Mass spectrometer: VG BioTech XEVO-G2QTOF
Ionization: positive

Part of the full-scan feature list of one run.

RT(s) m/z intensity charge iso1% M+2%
710 207.156 1.6e2 - - -
711 367.191 3.9e2 - - -
711 226.181 3.8e2 - - -
711 353.208 3.4e2 - - -
711 787.449 2.4e2 - - -
711 565.140 1.6e2 - - -
711 814.477 1.4e2 1 58 -
711 251.183 1.4e2 - - -
711 365.165 1.3e2 - - -
711 207.163 1.2e2 - - -
711 548.826 2.3e2 - - -
711 178.949 1.5e2 - - -
711 368.185 1.5e2 - - -
713 369.202 1.4e2 - - -
713 516.359 1.4e2 - - -
714 171.145 3.2e2 - - -
714 527.321 3.0e2 - - -
714 234.962 2.9e2 - - -
714 413.175 1.8e2 - - -
714 927.617 1.7e2 1 51 -
715 926.631 4.0e2 - - -
715 482.284 3.5e2 - - -
715 364.160 1.3e2 - - -
715 1013.679 3.2e2 - - -
715 527.311 2.8e2 - - -
715 515.861 2.7e2 - - -
715 570.343 2.5e2 2 56 -
715 592.353 1.8e2 - - -
716 537.867 3.1e2 - - -
716 363.164 2.4e2 - - -
716 882.577 1.5e2 - - -
716 482.797 1.5e2 - - -
716 971.657 1.4e2 - - -
716 254.151 3.7e2 - - -
716 130.159 3.2e2 - - -
716 231.099 2.7e2 - - -
716 279.095 2.1e2 - - -
716 383.191 2.0e2 - - -
716 369.194 1.9e2 - - -
716 751.529 1.9e2 - - -
716 206.886 1.4e2 - - -
716 839.576 1.3e2 - - -
716 527.821 1.3e2 - - -
717 549.335 2.9e2 2 49 -
717 122.923 2.6e2 - - -
717 706.504 2.5e2 - - -
717 750.515 1.9e2 - - -
717 728.593 1.8e2 - - -
717 684.556 1.5e2 - - -
717 189.961 1.5e2 - - -
718 429.236 1.6e2 - - -
718 355.413 1.2e2 - - -
718 226.178 3.0e2 - - -
718 200.162 2.8e2 - - -
718 158.114 2.8e2 - - -
718 1013.663 2.1e2 - - -
718 1014.686 2.1e2 - - -
718 143.122 2.0e2 - - -
718 751.515 1.6e2 - - -
718 184.985 1.5e2 - - -
718 706.478 1.3e2 - - -
718 164.933 1.2e2 - - -
719 617.439 3.8e2 - - -
719 793.523 3.2e2 - - -
719 493.847 2.6e2 - - -
719 70.064 2.3e2 - - -
719 337.215 2.1e2 - - -
719 525.241 2.1e2 - - -
719 570.359 1.4e2 2 84 -
719 838.576 3.9e2 - - -
719 236.142 2.8e2 - - -
719 881.571 2.2e2 - - -
719 684.582 1.5e2 - - -
719 839.556 1.2e2 - - -
721 225.174 3.5e2 - - -
721 482.294 3.0e2 - - -
721 236.965 2.9e2 - - -
721 772.608 1.9e2 - - -
721 399.204 1.7e2 - - -
721 111.091 1.4e2 - - -
721 179.065 1.2e2 - - -
722 529.386 3.7e2 - - -
722 171.145 3.2e2 - - -
722 705.512 2.9e2 - - -
722 573.406 2.8e2 - - -
722 254.156 2.7e2 - - -
722 618.438 2.5e2 - - -
722 640.544 2.0e2 - - -
722 728.586 1.7e2 - - -
722 383.177 1.7e2 - - -
722 422.302 1.6e2 - - -
722 838.593 2.1e2 - - -
722 170.092 2.0e2 - - -
722 526.826 1.6e2 - - -
722 552.481 1.4e2 - - -
722 413.167 1.3e2 - - -
723 441.333 3.7e2 1 39 -
723 187.124 3.1e2 - - -
723 925.630 2.0e2 - - -
723 129.067 1.4e2 - - -
723 231.107 1.3e2 - - -
723 367.195 2.6e2 - - -
723 365.186 1.8e2 - - -
723 153.127 1.3e2 - - -
723 353.219 1.2e2 - - -
724 529.394 2.7e2 - - -
724 315.250 1.7e2 - - -
725 170.096 2.1e2 - - -
725 235.181 2.4e2 - - -
725 347.187 1.7e2 - - -
726 171.152 4.1e2 - - -
726 206.888 1.6e2 - - -
726 383.183 1.5e2 - - -
726 315.255 1.4e2 - - -
727 202.178 2.9e2 - - -
727 354.415 2.4e2 - - -
727 112.084 1.9e2 - - -
727 182.187 1.7e2 - - -
727 102.072 1.7e2 - - -
727 142.094 1.7e2 - - -
727 185.116 1.5e2 - - -
727 337.219 1.5e2 - - -
727 379.145 1.4e2 - - -
728 369.203 2.4e2 - - -
728 347.181 2.2e2 - - -
730 381.168 2.5e2 - - -
730 367.177 2.1e2 - - -
730 200.167 2.0e2 - - -
730 338.335 1.8e2 - - -
730 191.962 1.6e2 - - -
730 182.191 1.3e2 - - -
730 251.188 1.3e2 - - -
730 136.025 1.2e2 - - -
730 363.160 2.7e2 - - -
730 200.163 2.6e2 - - -
730 350.181 2.0e2 - - -
730 121.066 1.3e2 - - -
731 187.127 2.0e2 - - -
731 102.092 1.9e2 - - -
731 525.216 2.8e2 - - -
731 170.100 1.7e2 - - -
732 353.207 3.6e2 - - -
732 226.173 3.3e2 - - -
733 254.152 2.9e2 1 28 -
733 143.125 1.8e2 - - -
733 136.021 1.6e2 - - -
733 721.498 1.3e2 - - -
733 273.162 1.3e2 - - -
733 401.211 1.3e2 - - -
734 231.100 2.4e2 - - -
734 234.969 2.2e2 - - -
734 236.145 1.7e2 - - -
734 336.201 1.2e2 - - -
735 112.085 2.6e2 - - -
735 129.066 1.4e2 - - -
736 353.214 2.8e2 - - -
736 351.184 2.5e2 - - -
736 279.093 2.1e2 - - -
736 139.917 1.5e2 - - -
738 363.152 3.7e2 - - -
738 367.191 3.3e2 - - -
738 100.074 1.9e2 - - -
738 381.147 1.4e2 - - -
738 236.957 3.1e2 - - -
738 191.962 1.8e2 - - -
738 565.146 1.4e2 - - -
739 170.096 2.4e2 - - -
739 429.240 1.6e2 - - -
739 114.094 1.6e2 - - -
739 383.179 1.4e2 - - -
739 178.949 1.3e2 - - -
739 321.134 1.2e2 - - -
739 367.177 2.0e2 - - -
739 413.181 1.5e2 - - -
739 275.123 1.5e2 - - -
740 234.958 3.6e2 - - -
740 142.097 1.5e2 - - -
740 86.080 1.2e2 - - -
740 338.347 1.5e2 - - -
740 381.163 1.3e2 - - -
741 351.195 4.1e2 - - -
742 130.161 3.3e2 - - -
742 112.018 1.2e2 - - -
742 365.169 3.8e2 - - -
742 198.148 1.5e2 - - -
743 367.185 3.1e2 - - -
743 525.230 2.7e2 - - -
743 254.154 4.0e2 - - -
743 231.102 2.3e2 - - -
744 233.079 2.7e2 - - -
744 525.220 2.4e2 - - -
744 366.370 1.9e2 - - -
744 136.021 1.4e2 - - -
746 536.158 3.6e2 1 51 38
747 235.184 3.1e2 - - -
747 70.064 1.5e2 - - -
747 273.165 1.8e2 - - -
747 139.913 1.6e2 - - -
747 158.153 1.2e2 - - -
748 560.105 1.5e2 - - -
748 122.922 1.5e2 - - -
748 369.196 1.4e2 - - -
748 102.073 1.2e2 - - -
749 289.136 3.5e2 - - -
749 365.182 1.6e2 - - -
749 284.329 1.5e2 - - -
749 114.091 1.2e2 - - -
749 275.126 1.7e2 - - -
749 251.181 1.4e2 - - -
749 560.093 1.4e2 - - -
750 525.227 2.6e2 - - -
750 465.333 1.7e2 - - -
750 422.300 1.6e2 - - -
750 429.240 1.5e2 - - -
750 381.175 1.4e2 - - -
750 336.047 1.4e2 - - -
750 354.409 3.6e2 - - -
751 347.187 2.0e2 - - -
751 565.149 1.9e2 - - -
751 191.959 1.9e2 - - -
751 352.196 1.4e2 - - -
751 379.156 1.8e2 - - -
751 170.099 1.4e2 - - -
752 338.335 1.3e2 - - -
753 337.213 3.0e2 - - -
753 354.414 2.5e2 - - -
753 350.186 1.4e2 - - -
753 336.203 1.3e2 - - -
754 351.196 3.7e2 - - -
755 353.212 3.0e2 - - -
755 335.210 2.1e2 - - -
755 235.180 2.1e2 - - -
755 129.068 1.3e2 - - -
755 705.147 1.2e2 - - -
755 200.163 3.2e2 - - -
755 100.074 2.3e2 - - -
755 122.926 1.9e2 - - -
755 413.175 1.7e2 - - -
756 349.174 4.0e2 - - -
756 335.203 3.8e2 - - -
756 200.157 1.6e2 - - -
756 428.998 1.3e2 - - -
756 236.143 3.1e2 - - -
757 142.096 1.7e2 - - -
758 277.098 1.6e2 - - -
758 111.020 2.1e2 - - -
759 365.179 2.7e2 - - -
759 170.096 2.2e2 - - -
759 182.191 1.7e2 - - -
759 415.191 1.4e2 - - -
759 158.121 1.9e2 - - -
760 143.127 2.8e2 - - -
760 399.180 2.3e2 - - -
761 187.123 1.7e2 - - -
761 338.341 1.4e2 - - -
762 179.065 1.2e2 - - -
762 277.983 1.2e2 - - -
763 171.149 4.1e2 - - -
763 381.164 2.1e2 - - -
763 231.099 1.9e2 - - -
763 363.147 1.6e2 - - -
763 189.959 1.4e2 - - -
764 365.167 2.8e2 - - -
764 122.925 2.5e2 - - -
764 139.916 1.7e2 - - -
764 367.188 3.5e2 - - -
764 139.912 1.5e2 - - -
765 143.124 3.0e2 - - -
765 275.130 1.7e2 - - -
765 233.080 1.6e2 - - -
765 429.004 1.3e2 - - -
766 363.158 3.2e2 - - -
766 207.164 1.3e2 - - -
768 238.987 1.9e2 - - -
768 180.968 1.6e2 - - -
768 252.461 1.2e2 - - -
770 92.500 1.3e2 - - -
771 108.024 1.3e2 - - -
772 125.963 3.0e2 - - -
772 110.522 2.8e2 - - -
772 183.984 1.4e2 - - -
772 224.992 2.7e2 - - -
772 112.521 2.1e2 - - -
772 163.035 1.4e2 - - -
772 153.962 1.4e2 - - -
772 181.971 1.2e2 - - -
773 137.964 3.4e2 - - -
773 140.951 3.1e2 - - -
773 158.002 2.6e2 - - -
773 127.970 1.9e2 - - -
773 137.990 2.1e2 - - -
773 151.978 2.0e2 - - -
773 102.013 1.7e2 - - -
773 174.960 3.4e2 - - -
774 115.959 1.4e2 - - -
774 242.978 3.2e2 - - -
774 283.912 1.6e2 - - -
775 258.888 3.7e2 - - -
775 284.911 3.6e2 - - -
775 160.981 2.9e2 - - -
775 201.978 2.0e2 - - -
775 172.961 1.9e2 - - -
775 242.886 1.9e2 - - -
775 161.482 1.2e2 - - -
775 353.830 3.7e2 - - -
775 286.902 2.3e2 - - -
775 159.962 1.4e2 - - -
775 249.911 3.5e2 - - -
775 253.907 3.5e2 - - -
775 201.972 3.4e2 - - -
775 156.989 2.4e2 - - -
775 190.959 1.7e2 - - -
775 280.916 1.7e2 - - -
775 341.818 1.5e2 - - -
775 286.911 2.5e2 - - -
775 125.965 2.4e2 - - -
775 243.882 2.2e2 - - -
775 313.814 1.9e2 - - -
775 250.918 1.6e2 - - -
775 396.739 1.3e2 - - -
776 146.982 2.4e2 - - -
776 113.961 2.3e2 - - -
776 140.951 2.2e2 - - -
776 199.976 2.0e2 - - -
776 147.929 1.7e2 - - -
776 91.504 1.6e2 - - -
776 354.829 1.3e2 - - -
776 354.842 3.3e2 - - -
776 283.906 2.2e2 - - -
776 146.979 2.1e2 - - -
776 243.890 2.0e2 - - -
776 167.996 2.5e2 - - -
776 341.811 2.1e2 - - -
776 249.916 1.5e2 - - -
777 213.891 1.9e2 - - -
777 153.961 1.3e2 - - -
777 137.986 2.6e2 - - -
777 154.970 2.2e2 - - -
777 108.961 1.8e2 - - -
779 169.963 3.9e2 - - -
779 180.987 3.1e2 - - -
779 242.887 2.2e2 - - -
779 181.976 2.1e2 - - -
779 109.021 2.1e2 - - -
779 287.980 1.5e2 - - -
779 128.969 1.2e2 - - -
780 165.978 2.6e2 - - -
780 138.992 1.3e2 - - -
781 98.514 3.1e2 - - -
781 303.883 1.6e2 - - -
781 138.996 1.4e2 - - -
781 181.988 1.3e2 - - -
781 102.032 1.2e2 - - -
781 200.973 2.5e2 - - -
781 234.955 1.4e2 - - -
782 111.985 2.6e2 - - -
782 112.520 1.3e2 - - -
783 199.988 3.6e2 - - -
783 144.979 1.4e2 - - -
783 158.001 3.2e2 - - -
783 140.954 2.1e2 - - -
783 170.466 1.5e2 - - -
784 98.511 3.1e2 - - -
784 173.000 1.8e2 - - -
784 147.970 1.3e2 - - -
785 195.997 2.6e2 - - -
785 156.967 2.6e2 - - -
785 180.991 2.6e2 - - -
785 159.963 2.6e2 1 16 -
785 275.891 1.3e2 - - -
785 193.929 2.1e2 - - -
785 219.927 1.7e2 - - -
787 114.971 1.9e2 - - -
787 219.931 1.4e2 - - -
787 220.429 1.3e2 - - -
788 125.962 1.6e2 - - -
788 115.965 1.5e2 - - -
789 96.960 3.6e2 - - -
789 157.999 2.9e2 - - -
789 145.929 1.7e2 - - -
789 201.957 1.3e2 - - -
789 184.960 1.3e2 - - -
790 141.981 1.6e2 - - -
790 285.910 1.2e2 - - -
791 114.967 2.6e2 - - -
791 139.959 2.0e2 - - -
791 140.993 1.7e2 - - -
791 143.952 1.3e2 - - -
792 258.887 4.0e2 - - -
792 156.968 3.0e2 - - -
792 131.930 1.7e2 - - -
792 112.955 1.3e2 - - -
792 96.964 1.7e2 - - -
792 219.930 1.4e2 - - -
793 186.981 4.0e2 - - -
795 98.512 3.1e2 - - -
795 128.972 2.3e2 - - -
795 199.982 2.2e2 - - -
795 99.511 1.4e2 - - -
796 287.890 1.2e2 - - -
